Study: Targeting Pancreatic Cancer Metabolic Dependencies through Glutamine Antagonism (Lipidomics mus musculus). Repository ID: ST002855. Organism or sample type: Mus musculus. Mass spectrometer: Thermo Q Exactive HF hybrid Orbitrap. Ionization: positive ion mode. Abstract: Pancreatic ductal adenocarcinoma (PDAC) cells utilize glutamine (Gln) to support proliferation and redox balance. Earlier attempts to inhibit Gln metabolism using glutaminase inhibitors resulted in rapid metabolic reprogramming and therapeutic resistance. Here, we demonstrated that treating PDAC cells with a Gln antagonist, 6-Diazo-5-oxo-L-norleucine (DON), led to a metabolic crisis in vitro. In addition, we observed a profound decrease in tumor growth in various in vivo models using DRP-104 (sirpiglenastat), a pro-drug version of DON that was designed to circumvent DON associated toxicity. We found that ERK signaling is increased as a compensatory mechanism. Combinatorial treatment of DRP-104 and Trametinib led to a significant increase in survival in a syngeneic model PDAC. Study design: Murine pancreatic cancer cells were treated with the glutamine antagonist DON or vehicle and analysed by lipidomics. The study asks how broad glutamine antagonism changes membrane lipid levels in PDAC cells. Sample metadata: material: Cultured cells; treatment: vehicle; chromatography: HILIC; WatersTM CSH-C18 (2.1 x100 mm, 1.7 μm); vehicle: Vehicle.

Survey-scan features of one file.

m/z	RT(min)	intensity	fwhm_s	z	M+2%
366.2854	19.82	8.3e4	5	-	-
379.2806	19.82	8.3e4	5	-	-
383.2908	19.82	8.3e4	5	-	-
374.3017	19.82	8.2e4	5	-	-
372.2498	19.82	8.0e4	5	-	-
384.2750	19.82	8.0e4	5	-	-
428.3125	19.82	7.9e4	5	-	-
365.2651	19.82	7.8e4	5	-	-
374.2907	19.82	7.8e4	5	-	-
397.2702	19.82	7.8e4	5	-	-
386.2907	19.82	7.7e4	5	-	-
380.2649	19.82	7.7e4	5	-	-
391.3168	19.82	7.6e4	5	-	-
430.2919	19.82	7.5e4	5	-	-
380.3011	19.82	7.5e4	5	-	-
384.2497	19.82	7.4e4	5	-	-
394.2804	19.82	7.4e4	5	-	-
415.3173	19.82	7.4e4	5	-	-
372.2387	19.82	7.4e4	5	-	-
405.2601	19.82	7.4e4	7	-	-
427.2813	19.82	7.3e4	5	-	-
426.2969	19.82	7.3e4	5	-	-
432.3076	19.82	7.3e4	5	-	-
461.3227	19.82	7.3e4	5	-	-
352.2601	19.82	7.2e4	5	-	-
367.2594	19.82	7.2e4	5	-	-
399.2497	19.82	7.2e4	5	-	-
411.2860	19.82	7.2e4	5	-	-
358.2341	19.82	7.2e4	5	-	-
392.2648	19.82	7.2e4	5	-	-
376.2810	19.82	7.1e4	5	-	-
412.2812	19.82	7.1e4	5	-	-
392.3011	19.82	7.1e4	5	-	-
378.2492	19.82	7.0e4	5	-	-
350.2542	19.82	7.0e4	5	-	-
433.2917	19.82	7.0e4	5	-	-
376.2334	19.82	6.9e4	5	-	-
457.3277	19.82	6.9e4	4	-	-
403.3172	19.82	6.9e4	5	-	-
370.2595	19.82	6.9e4	5	-	-
385.3065	19.82	6.9e4	5	-	-
393.2602	19.82	6.9e4	4	-	-
444.3076	19.82	6.8e4	5	-	-
404.2648	19.82	6.7e4	5	-	-
354.2394	19.82	6.7e4	5	-	-
435.3071	19.82	6.7e4	5	-	-
445.3278	19.82	6.7e4	5	-	-
367.2806	19.82	6.6e4	5	-	-
388.3059	19.82	6.6e4	4	-	-
431.2759	19.82	6.6e4	5	-	-
431.3124	19.82	6.6e4	5	-	-
385.2814	19.82	6.4e4	4	-	-
398.3018	19.82	6.4e4	5	-	-
459.3070	19.82	6.4e4	5	-	-
416.3011	19.82	6.3e4	5	-	-
414.2971	19.82	6.3e4	5	-	-
351.2495	19.82	6.3e4	5	-	-
447.3074	19.82	6.3e4	5	-	-
456.3074	19.82	6.2e4	5	-	-
475.3384	19.82	6.2e4	5	-	-
419.2758	19.82	6.2e4	5	-	-
386.3017	19.82	6.1e4	5	-	-
388.2447	19.82	6.1e4	4	-	-
381.2962	19.82	6.1e4	5	-	-
446.3232	19.82	6.1e4	5	-	-
382.2706	19.82	6.1e4	5	-	-
442.3281	19.82	6.0e4	5	-	-
430.3281	19.82	6.0e4	5	-	-
404.3126	19.82	6.0e4	5	-	-
368.2646	19.82	6.0e4	4	-	-
382.2342	19.82	6.0e4	5	-	-
407.3120	19.82	5.9e4	5	-	-
414.2606	19.82	5.9e4	5	-	-
472.3387	19.82	5.9e4	4	-	-
417.2601	19.82	5.9e4	4	-	-
413.2652	19.82	5.9e4	5	-	-
402.2604	19.82	5.9e4	5	-	-
362.2652	19.82	5.9e4	5	-	-
414.2858	19.82	5.9e4	5	-	-
448.3278	19.82	5.8e4	5	-	-
432.2711	19.82	5.8e4	4	-	-
390.2965	19.82	5.7e4	5	-	-
432.2966	19.82	5.7e4	5	-	-
441.2970	19.82	5.7e4	5	-	-
373.3066	19.82	5.7e4	5	-	-
418.2919	19.82	5.6e4	5	-	-
422.3118	19.82	5.5e4	5	-	-
445.2917	19.82	5.4e4	5	-	-
352.2335	19.82	5.4e4	4	-	-
429.2604	19.82	5.4e4	4	-	-
426.2605	19.82	5.4e4	5	-	-
371.2661	19.82	5.3e4	4	-	-
382.2802	19.82	5.3e4	7	-	-
364.2335	19.82	5.3e4	5	-	-
394.3165	19.82	5.3e4	7	-	-
403.2444	19.82	5.3e4	4	-	-
391.2442	19.82	5.3e4	4	-	-
420.2965	19.82	5.3e4	5	-	-
430.2809	19.82	5.2e4	5	-	-
396.2499	19.82	5.2e4	5	-	-
350.2906	19.82	5.1e4	5	-	-
353.2651	19.82	5.1e4	4	-	-
404.3013	19.82	5.1e4	5	-	-
361.3064	19.82	5.1e4	7	-	-
390.2491	19.82	5.1e4	5	-	-
356.2184	19.82	5.1e4	5	-	-
428.2763	19.82	5.0e4	5	-	-
395.3120	19.82	5.0e4	4	-	-
408.2962	19.82	4.9e4	5	-	-
395.2753	19.82	4.9e4	5	-	-
362.2178	19.82	4.8e4	4	-	-
394.2705	19.82	4.8e4	5	-	-
366.2491	19.82	4.8e4	5	-	-
449.3229	19.82	4.8e4	5	-	-
357.2025	19.82	4.8e4	4	-	-
442.2918	19.82	4.8e4	5	-	-
485.3230	19.82	4.8e4	5	-	-
356.2799	19.82	4.8e4	5	-	-
416.3125	19.82	4.7e4	7	-	-
404.2760	19.82	4.7e4	5	-	-
425.3016	19.82	4.7e4	5	-	-
365.3015	19.82	4.7e4	5	-	-
457.2914	19.82	4.7e4	5	-	-
407.2757	19.82	4.6e4	5	-	-
416.2650	19.82	4.6e4	4	-	-
436.2914	19.82	4.6e4	5	-	-
458.3231	19.82	4.5e4	5	-	-
440.2761	19.82	4.5e4	5	-	-
381.2389	19.82	4.5e4	5	-	-
410.3117	19.82	4.5e4	4	-	-
383.2653	19.82	4.5e4	7	-	-
455.3123	19.82	4.4e4	5	-	-
376.3062	19.82	4.4e4	7	-	-
421.2914	19.82	4.4e4	5	-	-
446.2865	19.82	4.4e4	7	-	-
354.2489	19.82	4.4e4	5	-	-
367.2231	19.82	4.4e4	5	-	-
364.2803	19.82	4.3e4	4	-	-
437.3227	19.82	4.3e4	5	-	-
379.3170	19.82	4.3e4	4	-	-
400.2447	19.82	4.3e4	5	-	-
454.2915	19.82	4.2e4	5	-	-
418.2807	19.82	4.2e4	5	-	-
398.2543	19.82	4.2e4	5	-	-
422.2755	19.82	4.1e4	4	-	-
462.3071	19.82	4.1e4	4	-	-
409.2704	19.82	4.1e4	5	-	-
416.2762	19.82	4.1e4	5	-	-
353.2076	19.82	4.1e4	5	-	-
475.3023	19.82	4.0e4	5	-	-
396.2957	19.82	4.0e4	5	-	-
390.2602	19.82	4.0e4	5	-	-
369.2500	19.82	3.9e4	4	-	-
397.3064	19.82	3.9e4	4	-	-
354.2647	19.82	3.9e4	8	-	-
370.2341	19.82	3.9e4	5	-	-
459.3435	19.82	3.9e4	7	-	-
415.2443	19.82	3.9e4	4	-	-
425.2654	19.82	3.8e4	5	-	-
440.3126	19.82	3.8e4	7	-	-
455.2757	19.82	3.8e4	9	-	-
434.3120	19.82	3.8e4	5	-	-
444.2964	19.82	3.8e4	5	-	-
489.3179	19.82	3.7e4	4	-	-
380.2550	19.82	3.6e4	7	-	-
472.3025	19.82	3.6e4	5	-	-
410.2656	19.82	3.6e4	5	-	-
434.2755	19.82	3.6e4	4	-	-
364.3061	19.82	3.6e4	7	-	-
370.2231	19.82	3.5e4	9	-	-
470.3234	19.82	3.5e4	4	-	-
406.3168	19.82	3.5e4	7	-	-
406.2915	19.82	3.5e4	5	-	-
427.2922	19.82	3.4e4	4	-	-
392.2757	19.82	3.4e4	4	-	-
461.2863	19.82	3.4e4	5	-	-
464.3226	19.82	3.4e4	5	-	-
424.2812	19.82	3.4e4	5	-	-
474.3180	19.82	3.4e4	7	-	-
424.2913	19.82	3.3e4	4	-	-
353.2801	19.82	3.3e4	5	-	-
423.3069	19.82	3.3e4	5	-	-
351.2284	19.82	3.2e4	5	-	-
487.3387	19.82	3.2e4	4	-	-
412.3175	19.82	3.2e4	5	-	-
402.2494	19.82	3.1e4	7	-	-
463.3020	19.82	3.1e4	4	-	-
397.2339	19.82	3.1e4	4	-	-
460.3024	19.82	3.1e4	4	-	-
395.2546	19.82	3.0e4	7	-	-
450.3068	19.82	2.8e4	5	-	-
368.2186	19.82	2.8e4	8	-	-
438.3070	19.82	2.7e4	5	-	-
409.2913	19.82	2.7e4	5	-	-
362.3015	19.82	2.7e4	4	-	-
441.2604	19.82	2.6e4	4	-	-
476.3229	19.84	1.4e4	12	-	-
